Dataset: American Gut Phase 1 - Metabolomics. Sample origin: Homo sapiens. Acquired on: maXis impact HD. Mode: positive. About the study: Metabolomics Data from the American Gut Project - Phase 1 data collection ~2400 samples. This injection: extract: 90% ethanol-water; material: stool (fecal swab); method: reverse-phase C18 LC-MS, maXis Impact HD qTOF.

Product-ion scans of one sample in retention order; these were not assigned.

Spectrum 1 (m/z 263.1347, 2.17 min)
122.0703: 6, 261.1298: 100, 263.1331: 31

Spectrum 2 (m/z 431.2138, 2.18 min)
86.0950: 24, 116.0687: 23, 128.0420: 11, 130.0487: 8, 132.0643: 100, 143.1149: 22, 169.0592: 15, 183.0522: 9, 187.0706: 52, 188.0704: 11, 191.0939: 9, 196.0701: 10, 208.9694: 10, 258.1145: 12, 272.1613: 13, 273.1443: 12, 299.1449: 9, 300.1531: 56, 301.1569: 11, 302.1754: 22, 316.1495: 9, 326.1263: 8, 360.7055: 8, 362.6767: 9, 375.1689: 9, 402.1858: 12, 416.1232: 9, 431.2078: 54

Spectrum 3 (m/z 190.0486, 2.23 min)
93.0596: 12, 107.0462: 5, 130.0228: 8, 144.0458: 29, 159.1185: 8, 162.0531: 27, 163.0563: 9, 166.0818: 9, 167.9764: 10, 171.0615: 10, 172.0004: 6, 172.0306: 9, 173.1061: 8, 179.0295: 10, 186.0085: 9, 190.0477: 100

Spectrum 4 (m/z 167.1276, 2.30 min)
81.0441: 6, 84.9598: 43, 85.0807: 7, 102.9673: 7, 110.0685: 12, 124.0846: 22, 125.9818: 16, 126.9519: 5, 142.9762: 15, 143.9933: 7, 144.0535: 6, 167.1260: 100

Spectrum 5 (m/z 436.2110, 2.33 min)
86.0942: 6, 116.0680: 6, 125.0061: 11, 130.0514: 7, 131.0338: 4, 132.0431: 7, 140.9969: 5, 159.0687: 4, 165.1062: 14, 176.0480: 19, 191.1136: 6, 199.0583: 4, 207.0803: 4, 219.0763: 5, 236.1331: 6, 262.0866: 5, 270.0907: 8, 279.1537: 5, 284.6861: 9, 307.1471: 5, 315.1487: 100, 316.1499: 8, 317.1487: 9, 324.1627: 5, 340.9242: 7, 350.1245: 5, 350.2075: 7, 418.1755: 5

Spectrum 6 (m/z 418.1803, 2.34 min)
86.0583: 19, 86.0951: 19, 132.0636: 15, 166.0874: 6, 173.0371: 4, 184.1043: 8, 189.0861: 100, 190.0902: 7, 202.1027: 7, 214.0858: 4, 287.1295: 4, 316.0643: 5, 390.7258: 5, 418.1802: 10

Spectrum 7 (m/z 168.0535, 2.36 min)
84.9557: 7, 89.0577: 2, 102.9675: 3, 104.0353: 6, 113.9677: 3, 114.9698: 3, 123.0722: 4, 124.0885: 6, 125.9887: 4, 126.0449: 8, 133.0842: 3, 139.0500: 23, 139.9788: 4, 148.0598: 8, 151.0938: 3, 155.0466: 6, 159.9685: 3, 168.0533: 100

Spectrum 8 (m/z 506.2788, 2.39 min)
89.0575: 15, 103.0522: 7, 121.0835: 7, 124.0902: 8, 132.0653: 7, 132.1040: 8, 133.0857: 48, 143.1040: 7, 145.0492: 7, 151.0332: 7, 184.0956: 7, 210.0415: 9, 240.0421: 7, 252.1409: 7, 327.2046: 100, 328.0992: 8, 328.2003: 34, 349.1815: 40, 388.1577: 8, 391.0910: 7, 392.9709: 9, 415.2352: 8, 425.2143: 9, 488.1844: 8, 498.1440: 10, 499.6606: 7, 504.5662: 9, 506.2813: 26

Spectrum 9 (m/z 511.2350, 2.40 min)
95.9328: 1, 133.0842: 1, 137.9407: 1, 145.0950: 1, 171.0008: 1, 179.0625: 1, 213.1109: 1, 283.0284: 1, 305.1541: 1, 327.1492: 1, 349.1339: 1, 349.1819: 13, 350.1825: 3, 351.1821: 1, 362.9006: 1, 377.1810: 1, 388.0982: 1, 407.7723: 1, 423.4023: 1, 452.0182: 1, 466.2073: 1, 467.2448: 1, 495.2501: 1, 500.9953: 1, 508.2330: 1, 509.1622: 6, 509.2982: 1, 511.2357: 100

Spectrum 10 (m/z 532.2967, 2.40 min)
89.0584: 15, 96.0397: 6, 100.0746: 3, 133.0841: 9, 162.0740: 26, 170.2115: 4, 172.0569: 4, 177.1106: 8, 187.0680: 3, 212.1020: 3, 241.1102: 3, 250.0104: 4, 269.1088: 3, 283.1848: 3, 325.1146: 3, 337.1113: 3, 371.2274: 8, 415.2217: 3, 428.1054: 4, 436.1672: 3, 436.2804: 3, 514.2544: 3, 515.2649: 3, 517.0156: 3, 521.6716: 3, 522.1956: 5, 529.2228: 3, 532.2941: 100

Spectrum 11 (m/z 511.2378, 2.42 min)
173.0946: 2, 187.1023: 1, 224.0701: 2, 224.0944: 1, 250.9873: 1, 264.1530: 1, 266.8578: 1, 267.1289: 2, 281.1223: 1, 282.1309: 1, 326.1505: 1, 335.1877: 1, 338.8617: 2, 339.1570: 1, 349.1823: 14, 350.1814: 2, 383.1859: 2, 392.1355: 1, 393.1363: 2, 409.0854: 1, 429.1611: 2, 475.1386: 2, 483.2733: 1, 502.5727: 1, 508.1811: 3, 508.2374: 2, 509.1640: 4, 511.2356: 100

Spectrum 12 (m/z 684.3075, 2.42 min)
393.2090: 100, 394.2114: 20, 395.2159: 9, 640.3054: 4, 684.3053: 24

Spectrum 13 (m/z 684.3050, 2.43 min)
393.2083: 100, 394.2127: 34, 395.2091: 5, 684.3052: 36

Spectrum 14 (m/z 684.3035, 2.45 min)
393.2078: 100, 394.2134: 31, 684.3033: 36

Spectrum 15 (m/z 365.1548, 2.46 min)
88.0368: 1, 98.0957: 1, 114.0308: 1, 132.0631: 2, 138.0542: 1, 138.0930: 1, 173.1162: 1, 182.0742: 3, 185.0824: 1, 188.0454: 1, 190.0765: 1, 203.1158: 1, 239.1132: 1, 253.1073: 1, 266.9278: 1, 282.0670: 1, 298.9910: 1, 315.1371: 1, 319.1239: 1, 336.0830: 1, 336.1948: 2, 337.0688: 1, 341.2243: 1, 345.1717: 1, 346.1666: 1, 363.1600: 19, 363.2301: 1, 365.1566: 100

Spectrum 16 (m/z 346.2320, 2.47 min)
89.0585: 43, 133.0843: 40, 134.0882: 4, 177.1109: 19, 183.0763: 4, 221.1362: 4, 327.1999: 100, 328.2034: 28, 344.2279: 5

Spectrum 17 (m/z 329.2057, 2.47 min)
89.0583: 93, 90.0618: 5, 133.0842: 100, 134.0882: 10, 177.1109: 41, 178.1138: 5, 221.1365: 8, 239.1468: 7, 283.1734: 7, 327.2003: 98, 329.2060: 6

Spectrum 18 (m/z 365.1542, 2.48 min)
183.0764: 5, 305.1573: 15, 363.1614: 86, 365.1550: 100

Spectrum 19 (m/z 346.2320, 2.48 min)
89.0584: 40, 133.0844: 44, 134.0877: 4, 177.1107: 17, 183.0768: 7, 221.1370: 4, 283.1729: 4, 327.2004: 100, 328.2037: 30, 329.2070: 5, 344.2263: 6

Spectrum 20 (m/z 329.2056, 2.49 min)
89.0584: 85, 90.0617: 6, 133.0844: 100, 134.0877: 10, 177.1107: 42, 178.1144: 6, 221.1370: 7, 239.1476: 7, 283.1740: 7, 327.2002: 96, 329.2058: 5

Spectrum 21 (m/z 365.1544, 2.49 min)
305.1552: 10, 363.1614: 100, 365.1573: 20

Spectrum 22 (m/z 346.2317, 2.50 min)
89.0584: 41, 133.0841: 45, 134.0880: 5, 177.1108: 19, 221.1368: 7, 239.1472: 4, 327.1999: 100, 328.2034: 29, 329.2076: 5, 344.2255: 7

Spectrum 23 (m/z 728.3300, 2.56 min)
437.2352: 100, 438.2392: 14, 728.3328: 27

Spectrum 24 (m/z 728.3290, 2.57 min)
437.1964: 8, 437.2354: 100, 438.2402: 19, 439.2489: 5, 725.3442: 4, 728.3235: 21

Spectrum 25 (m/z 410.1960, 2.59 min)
86.0944: 6, 89.0593: 7, 118.0633: 4, 130.0906: 5, 136.0747: 100, 137.0773: 9, 138.0889: 7, 147.0899: 6, 155.0312: 4, 165.1186: 6, 178.1281: 5, 193.9850: 6, 207.1101: 4, 233.0932: 5, 247.1269: 21, 265.1480: 4, 266.1066: 5, 279.0986: 19, 307.0222: 5, 324.1366: 10, 344.2122: 4, 372.2281: 4, 392.2515: 4, 397.1027: 4, 408.2012: 9, 408.2476: 8

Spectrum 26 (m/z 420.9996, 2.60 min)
81.0327: 9, 137.9533: 6, 145.0016: 8, 149.0077: 6, 156.9724: 5, 163.0296: 7, 187.0050: 6, 188.9997: 5, 195.1057: 7, 199.0623: 5, 204.0064: 8, 219.1282: 6, 220.0354: 10, 221.0154: 15, 222.9980: 6, 238.9834: 16, 240.9786: 17, 266.9229: 6, 292.0558: 6, 308.9948: 9, 319.9990: 5, 327.9859: 8, 360.0963: 7, 362.3922: 7, 414.1855: 7, 418.9623: 7, 419.0055: 77, 420.9983: 100

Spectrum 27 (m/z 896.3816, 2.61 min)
174.0543: 5, 191.0838: 4, 248.1013: 5, 264.0966: 7, 279.1168: 5, 292.0918: 6, 307.1111: 10, 324.1368: 42, 325.1392: 7, 333.0879: 9, 350.1169: 11, 368.1296: 5, 371.2260: 9, 438.1829: 4, 482.1724: 10, 508.1456: 5, 526.1608: 100, 527.1611: 34, 528.1655: 9

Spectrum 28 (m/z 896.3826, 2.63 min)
106.0623: 4, 174.0575: 12, 175.0850: 8, 191.0819: 8, 209.0912: 6, 220.1048: 7, 264.0945: 8, 279.1146: 6, 292.0895: 6, 307.1122: 13, 324.1365: 50, 325.1383: 9, 326.1330: 5, 333.0876: 12, 350.1162: 8, 368.1270: 4, 371.2286: 8, 482.1693: 13, 526.1595: 100, 527.1619: 26, 528.1605: 7

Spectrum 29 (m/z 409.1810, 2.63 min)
213.0771: 3, 349.1831: 4, 407.1872: 72, 409.1823: 100

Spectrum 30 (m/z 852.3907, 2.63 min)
174.0559: 15, 175.0847: 4, 191.0839: 6, 264.0958: 5, 307.1067: 11, 324.1378: 48, 325.1396: 6, 350.1177: 7, 438.1754: 5, 482.1705: 100, 483.1753: 23, 484.1698: 8

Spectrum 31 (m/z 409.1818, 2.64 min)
349.1841: 13, 407.1877: 100, 409.1830: 31

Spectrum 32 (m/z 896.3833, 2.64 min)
160.0399: 4, 174.0547: 6, 175.0854: 7, 189.0685: 5, 191.0809: 5, 264.0950: 10, 292.0951: 7, 307.1093: 12, 324.1354: 50, 325.1391: 7, 333.0897: 7, 350.1149: 7, 367.1237: 4, 371.2256: 8, 482.1690: 12, 508.1503: 5, 510.2093: 4, 526.1631: 100, 527.1630: 28, 528.1570: 7

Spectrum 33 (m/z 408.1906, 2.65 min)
323.1924: 3, 324.1348: 3, 349.1824: 57, 350.1857: 8, 371.2166: 3, 408.1922: 100

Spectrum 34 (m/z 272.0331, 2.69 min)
92.0484: 15, 108.0429: 18, 116.0259: 6, 156.0097: 100, 157.0123: 7, 158.0062: 5, 272.0332: 7

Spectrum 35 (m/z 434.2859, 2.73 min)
89.0585: 36, 133.0845: 36, 177.1105: 18, 221.1362: 7, 227.1027: 22, 415.2533: 100, 416.2566: 22, 417.2595: 4, 432.2797: 32

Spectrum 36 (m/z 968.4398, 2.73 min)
99.0902: 5, 106.0636: 9, 117.1016: 5, 174.0569: 8, 191.0846: 4, 248.1391: 10, 276.1345: 6, 307.1106: 10, 320.1219: 4, 324.1361: 46, 325.1386: 8, 333.0893: 7, 350.1192: 7, 415.2531: 7, 438.2218: 7, 466.2085: 10, 492.1932: 6, 510.2022: 7, 554.1921: 100, 555.1950: 24, 556.1893: 8

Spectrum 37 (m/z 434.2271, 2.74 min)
89.0586: 29, 133.0845: 34, 177.1104: 18, 221.1366: 7, 227.1029: 25, 415.2530: 100, 416.2564: 24, 417.2590: 5, 432.2797: 35

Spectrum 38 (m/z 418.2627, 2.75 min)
89.0585: 100, 90.0619: 23, 133.0843: 98, 134.0879: 42, 135.0905: 4, 177.1108: 42, 178.1141: 26, 221.1371: 9, 222.1407: 10, 328.2037: 5, 372.2305: 7, 415.2528: 12, 416.2563: 96

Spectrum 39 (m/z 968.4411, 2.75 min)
106.0660: 5, 117.1011: 6, 174.0573: 8, 248.1380: 12, 276.1332: 10, 307.1091: 12, 324.1381: 37, 325.1410: 6, 415.2548: 7, 438.2183: 5, 466.2101: 8, 554.1912: 100, 555.1948: 29, 556.1921: 8

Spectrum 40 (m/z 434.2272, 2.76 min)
89.0583: 30, 133.0844: 36, 177.1106: 20, 221.1370: 7, 227.1033: 25, 415.2529: 100, 416.2566: 24, 417.2594: 6, 432.2802: 32

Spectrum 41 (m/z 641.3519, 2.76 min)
227.1032: 100, 228.1053: 4, 434.2287: 11, 434.7297: 5

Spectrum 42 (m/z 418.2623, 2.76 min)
87.0422: 4, 89.0584: 100, 90.0618: 24, 133.0844: 94, 134.0879: 37, 177.1104: 40, 178.1140: 26, 221.1361: 9, 222.1409: 8, 328.2032: 5, 372.2314: 9, 415.2528: 11, 416.2565: 90

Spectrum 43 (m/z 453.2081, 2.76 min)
393.2067: 10, 451.2147: 100, 453.2097: 70

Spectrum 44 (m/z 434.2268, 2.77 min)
89.0585: 42, 133.0845: 41, 177.1105: 20, 221.1363: 6, 227.1028: 16, 415.2534: 100, 416.2574: 21, 417.2578: 5, 432.2795: 32

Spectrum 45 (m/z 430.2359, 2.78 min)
89.0585: 38, 103.0375: 6, 133.0844: 39, 177.1107: 19, 221.1374: 7, 415.2531: 100, 416.2568: 12

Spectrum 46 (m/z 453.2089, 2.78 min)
393.2087: 12, 451.2136: 100, 453.2097: 31

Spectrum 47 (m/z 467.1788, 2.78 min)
205.0121: 4, 207.0494: 4, 227.1028: 12, 233.0680: 7, 247.1308: 6, 248.0290: 8, 249.0408: 13, 251.0835: 5, 277.0934: 5, 324.1402: 4, 365.1516: 4, 407.1878: 14, 408.1922: 7, 425.1371: 5, 465.1931: 100, 467.1795: 97

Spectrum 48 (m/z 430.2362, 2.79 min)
89.0584: 35, 103.0370: 5, 133.0842: 38, 177.1106: 18, 221.1366: 7, 415.2526: 100, 416.2564: 12

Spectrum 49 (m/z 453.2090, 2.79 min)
393.2091: 11, 451.2139: 100, 453.2106: 23

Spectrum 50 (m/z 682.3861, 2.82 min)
87.0422: 5, 89.0588: 37, 133.0836: 45, 134.0869: 6, 177.1096: 22, 221.1365: 7, 459.2817: 6, 503.3053: 100, 504.3090: 31, 505.3138: 9, 525.2884: 16, 682.3812: 45

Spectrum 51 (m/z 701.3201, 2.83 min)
241.1271: 13, 242.1237: 5, 249.1163: 14, 470.2628: 5, 470.7661: 8, 525.2883: 100, 526.2883: 18, 527.2890: 7, 701.3193: 74
